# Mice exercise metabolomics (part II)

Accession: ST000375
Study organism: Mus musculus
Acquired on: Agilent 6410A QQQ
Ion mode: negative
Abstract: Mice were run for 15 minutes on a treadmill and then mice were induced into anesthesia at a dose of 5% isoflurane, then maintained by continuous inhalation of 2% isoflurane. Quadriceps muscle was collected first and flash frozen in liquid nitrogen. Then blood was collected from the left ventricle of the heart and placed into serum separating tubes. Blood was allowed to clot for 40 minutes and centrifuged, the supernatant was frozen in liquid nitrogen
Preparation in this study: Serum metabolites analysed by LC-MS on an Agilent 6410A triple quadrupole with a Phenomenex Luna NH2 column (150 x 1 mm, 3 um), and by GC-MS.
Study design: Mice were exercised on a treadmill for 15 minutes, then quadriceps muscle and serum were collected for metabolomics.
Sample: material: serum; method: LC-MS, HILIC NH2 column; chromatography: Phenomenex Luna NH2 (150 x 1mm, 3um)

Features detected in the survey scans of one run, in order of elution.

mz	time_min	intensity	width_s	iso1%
274.883	16.60	8.5e2	6	-
311.913	16.60	7.9e2	13	-
196.909	16.61	1.5e3	40	-
337.907	16.61	9.0e2	29	-
636.361	16.61	8.2e2	31	-
188.059	16.61	7.8e2	10	-
333.803	16.61	7.6e2	9	-
176.049	16.63	1.6e3	28	-
195.036	16.63	1.1e3	16	-
177.045	16.63	9.7e2	24	-
164.840	16.63	8.5e2	94	-
332.922	16.63	7.9e2	27	-
311.916	16.65	1.2e3	41	-
444.244	16.65	1.0e3	43	-
339.038	16.66	1.3e3	48	-
133.018	16.66	1.3e3	17	-
193.063	16.66	9.9e2	9	-
221.846	16.68	1.4e3	22	-
449.291	16.68	8.7e2	15	-
442.872	16.68	8.2e2	38	-
209.068	16.70	9.6e2	21	-
274.887	16.71	7.6e2	12	-
155.950	16.73	1.1e3	21	-
272.887	16.73	1.1e3	10	-
208.074	16.73	1.0e3	7	-
517.037	16.73	8.8e2	6	-
212.933	16.73	7.9e2	11	-
404.017	16.75	9.6e2	10	-
419.037	16.75	9.4e2	8	-
477.266	16.75	9.1e2	16	-
144.065	16.75	8.1e2	15	-
439.059	16.76	1.2e3	7	-
115.079	16.78	9.6e2	25	-
263.060	16.78	9.5e2	49	-
417.073	16.78	8.4e2	19	-
212.936	16.81	9.0e2	10	-
313.913	16.81	7.8e2	18	-
259.819	16.83	1.0e3	16	-
327.020	16.83	9.3e2	36	-
211.936	16.85	1.1e3	36	-
270.945	16.86	1.1e3	15	-
274.056	16.86	1.0e3	33	-
272.890	16.86	8.6e2	23	-
276.936	16.86	8.1e2	6	-
365.889	16.88	8.9e2	9	-
214.918	16.90	2.0e3	83	-
134.896	16.90	1.6e3	20	-
250.985	16.90	1.3e3	29	-
143.110	16.90	1.1e3	22	-
261.061	16.91	2.0e3	57	-
259.822	16.91	1.2e3	16	-
346.881	16.91	8.9e2	25	-
335.805	16.91	7.8e2	23	-
293.895	16.93	1.3e3	22	-
449.295	16.93	9.8e2	17	-
193.057	16.93	9.2e2	13	-
112.940	16.95	1.5e3	8	-
314.908	16.95	1.4e3	25	-
461.274	16.95	1.4e3	40	-
248.048	16.95	1.1e3	25	-
338.900	16.95	8.6e2	18	-
313.912	16.95	8.2e2	12	-
143.113	16.96	1.1e3	31	-
333.805	16.96	7.6e2	29	-
136.942	16.98	2.2e3	83	-
366.895	17.00	1.9e3	33	-
285.104	17.00	1.6e3	81	-
162.844	17.01	2.2e3	64	-
196.906	17.01	1.3e3	24	-
257.929	17.01	1.3e3	42	-
417.077	17.01	9.0e2	13	-
489.281	17.03	1.7e3	21	-
486.255	17.03	7.8e2	16	-
440.876	17.03	7.7e2	39	-
515.290	17.05	8.2e2	12	-
581.373	17.05	8.0e2	28	-
505.278	17.05	7.5e2	28	-
155.951	17.08	9.1e2	25	-
274.884	17.08	9.0e2	24	-
501.268	17.11	1.1e3	48	41
170.836	17.11	8.3e2	23	-
159.849	17.13	1.1e3	4	-
290.911	17.13	1.0e3	9	-
294.896	17.13	7.6e2	36	-
274.058	17.15	9.6e2	21	-
461.279	17.16	1.2e3	14	-
221.853	17.18	1.2e3	9	-
164.847	17.18	8.2e2	9	-
157.130	17.20	1.8e3	97	-
194.915	17.20	1.6e3	14	-
157.133	17.21	1.7e3	9	-
505.287	17.21	8.1e2	12	-
260.929	17.21	8.1e2	9	-
289.915	17.23	1.4e3	39	-
196.912	17.23	1.3e3	13	-
259.820	17.23	1.2e3	15	-
311.917	17.23	1.1e3	9	-
276.940	17.23	7.8e2	13	-
143.112	17.25	1.4e3	34	-
268.907	17.25	1.3e3	38	-
